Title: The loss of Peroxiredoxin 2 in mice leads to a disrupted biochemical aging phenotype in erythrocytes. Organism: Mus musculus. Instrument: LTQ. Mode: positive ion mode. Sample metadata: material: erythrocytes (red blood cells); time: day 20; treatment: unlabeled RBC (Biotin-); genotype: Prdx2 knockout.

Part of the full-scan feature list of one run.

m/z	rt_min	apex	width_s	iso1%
411.0	5.36	1.1e5	8	-
397.1	5.36	7.8e4	15	-
344.2	5.36	7.7e4	3	-
380.0	5.37	2.1e5	2	-
381.3	5.37	9.0e4	4	-
785.5	5.37	8.0e4	3	-
385.3	5.37	7.4e4	3	-
304.1	5.38	2.7e5	2	20
382.2	5.38	8.5e4	4	-
768.4	5.38	6.9e4	9	61
811.4	5.38	1.6e5	16	-
300.1	5.38	8.8e4	8	-
814.5	5.39	8.5e4	11	-
782.4	5.40	1.2e5	5	58
348.1	5.40	9.2e4	3	39
804.5	5.41	6.8e4	6	-
472.1	5.41	1.0e5	2	28
812.3	5.42	1.0e5	18	-
130.2	5.42	9.5e4	31	-
444.1	5.43	1.0e5	3	-
470.2	5.44	6.9e4	2	-
411.5	5.45	1.3e5	8	-
810.3	5.45	1.1e5	4	-
524.3	5.45	7.9e4	2	-
263.3	5.45	7.4e4	2	-
772.5	5.45	7.5e4	6	69
678.4	5.46	1.2e5	2	59
379.2	5.46	7.5e4	3	-
546.3	5.47	1.7e5	2	38
590.3	5.47	1.7e5	2	48
634.4	5.47	1.5e5	2	48
318.1	5.47	1.4e5	4	32
458.2	5.47	2.5e5	2	23
414.2	5.47	2.2e5	3	33
502.2	5.47	1.5e5	2	36
463.4	5.47	9.8e4	3	-
507.4	5.47	7.1e4	2	-
307.0	5.48	1.7e6	2	18
329.2	5.48	3.6e5	3	34
365.9	5.48	3.2e5	2	-
365.3	5.48	1.4e5	3	-
370.2	5.48	1.3e5	2	27
629.3	5.48	1.1e5	2	58
322.4	5.48	8.4e4	4	-
323.5	5.49	4.0e5	3	-
102.2	5.50	3.7e5	24	-
612.2	5.50	1.3e5	7	-
411.9	5.50	1.0e5	6	-
454.0	5.50	9.9e4	17	-
367.3	5.51	1.5e5	3	-
345.1	5.51	1.2e5	3	-
427.4	5.51	8.0e4	2	-
790.3	5.51	6.9e4	4	-
362.1	5.52	4.6e5	3	24
428.2	5.52	1.5e5	2	40
426.2	5.52	1.2e5	7	-
361.4	5.52	8.4e4	3	-
680.1	5.53	2.3e5	4	59
663.4	5.53	1.8e5	4	46
722.2	5.53	1.1e5	4	63
815.5	5.54	2.1e5	10	68
332.1	5.54	1.4e5	2	28
837.6	5.55	1.4e5	4	55
638.1	5.55	8.6e4	7	62
464.2	5.55	8.1e4	2	39
356.2	5.55	1.3e5	3	37
243.3	5.55	9.3e4	2	-
380.2	5.56	7.7e4	2	-
336.3	5.56	7.4e4	2	-
292.1	5.57	7.8e4	2	-
442.2	5.57	3.1e5	2	29
346.2	5.57	8.1e4	2	-
756.5	5.58	3.3e5	10	-
834.4	5.59	8.6e4	6	59
694.6	5.59	7.3e4	2	-
734.5	5.60	1.8e6	6	42
806.4	5.61	2.6e5	5	59
703.4	5.62	2.8e5	4	43
731.4	5.63	9.6e4	4	-
725.6	5.63	7.1e4	4	56
456.2	5.63	1.7e6	2	28
461.4	5.63	1.5e5	2	31
723.5	5.63	9.8e4	3	55
394.5	5.65	1.8e5	3	-
330.1	5.66	1.6e5	3	32
752.5	5.66	1.4e5	3	42
419.1	5.68	2.0e5	7	30
757.5	5.68	1.7e5	10	-
722.1	5.68	1.3e5	3	39
411.9	5.68	9.5e4	3	-
754.5	5.69	1.2e5	4	58
837.6	5.69	7.0e4	5	59
470.2	5.71	1.6e5	2	28
760.5	5.71	1.1e6	4	43
732.4	5.71	8.1e4	4	-
782.5	5.72	1.5e6	7	45
790.3	5.72	1.8e5	4	50
794.3	5.73	1.6e5	4	70
394.5	5.73	1.2e5	8	-
812.3	5.73	8.6e4	8	-
399.0	5.74	7.9e4	2	32
638.2	5.75	9.9e4	7	-
804.5	5.76	2.1e5	5	61
411.4	5.76	1.1e5	18	-
840.1	5.76	7.8e4	3	-
839.6	5.77	1.2e5	3	41
440.1	5.78	8.2e4	3	-
718.3	5.78	9.1e4	6	58
484.2	5.80	1.1e5	2	40
740.3	5.80	2.5e5	4	53
868.6	5.82	9.6e4	4	-
810.5	5.84	1.1e6	4	48
809.8	5.85	2.7e5	5	-
832.5	5.86	2.5e5	5	48
768.3	5.86	1.9e5	6	52
808.5	5.87	1.5e5	4	-
623.8	5.87	6.9e4	4	-
394.5	5.88	1.4e5	4	-
744.3	5.89	9.8e4	5	45
449.3	5.89	8.2e4	2	-
391.0	5.90	2.3e6	2	25
797.4	5.90	2.2e6	2	-
449.9	5.90	5.7e5	2	20
407.5	5.90	4.2e5	2	19
802.9	5.90	3.7e5	2	-
413.3	5.90	2.3e5	2	26
405.4	5.90	7.2e4	2	-
798.8	5.90	3.0e5	2	47
406.3	5.90	7.3e4	3	-
795.8	5.90	6.9e4	3	-
766.3	5.91	4.1e5	5	43
388.1	5.92	9.3e4	2	38
758.5	5.93	2.0e6	5	44
780.5	5.94	3.0e5	5	47
716.3	5.96	7.0e4	5	51
813.5	5.97	2.1e5	3	-
829.2	5.99	1.0e5	4	56
806.9	5.99	3.5e6	3	-
810.1	5.99	8.9e5	2	-
410.6	5.99	5.8e5	3	-
409.8	5.99	2.5e5	3	-
801.4	5.99	2.0e5	4	-
440.1	5.99	6.9e4	3	-
805.3	6.00	1.5e7	2	-
395.1	6.00	9.8e6	3	25
811.0	6.00	4.1e6	2	48
411.7	6.00	2.8e6	3	-
454.0	6.00	1.1e6	3	25
417.3	6.00	7.9e5	3	28
803.2	6.00	3.5e5	3	-
808.5	6.00	3.0e5	4	-
802.5	6.00	2.7e5	3	-
408.9	6.00	2.2e5	2	-
826.5	6.00	1.8e5	3	54
801.8	6.00	1.5e5	3	-
800.7	6.00	9.8e4	3	-
426.1	6.00	9.7e4	3	40
828.6	6.00	8.9e4	3	-
495.7	6.00	7.7e4	2	23
825.6	6.00	6.8e4	4	-
411.4	6.01	3.1e6	5	-
827.1	6.01	1.2e5	2	64
453.2	6.01	2.3e5	2	-
409.3	6.01	1.7e5	2	-
784.5	6.04	2.5e5	5	-
809.6	6.04	1.0e5	4	-
786.5	6.05	1.6e6	5	47
742.3	6.06	1.5e5	5	49
744.3	6.06	7.5e4	5	-
785.8	6.07	3.1e5	5	-
160.9	6.08	1.5e5	9	-
454.0	6.10	1.1e5	4	34
409.1	6.10	7.9e4	3	-
234.1	6.10	7.9e4	27	-
326.6	6.11	7.2e4	11	-
204.7	6.12	3.9e5	14	-
738.3	6.12	7.2e4	3	54
172.9	6.12	6.9e5	14	-
176.0	6.12	9.9e4	14	-
174.9	6.13	4.2e5	14	-
391.0	6.13	2.0e5	15	32
788.4	6.14	2.2e5	4	65
177.0	6.15	2.5e5	14	-
206.7	6.15	2.3e5	10	-
410.8	6.16	9.2e4	2	-
207.9	6.16	9.6e4	6	-
705.8	6.16	8.8e4	9	47
328.8	6.16	8.6e4	10	-
571.5	6.17	8.1e4	2	-
148.9	6.18	4.3e5	10	-
194.8	6.18	2.8e5	9	-
208.7	6.18	1.9e5	14	-
200.8	6.18	1.7e5	17	-
549.4	6.18	6.8e4	2	-
784.4	6.20	2.7e5	4	50
302.6	6.20	8.6e4	9	-
724.3	6.20	6.9e4	4	55
689.4	6.20	6.7e4	4	51
338.2	6.21	7.0e4	3	-
180.7	6.22	8.7e5	10	-
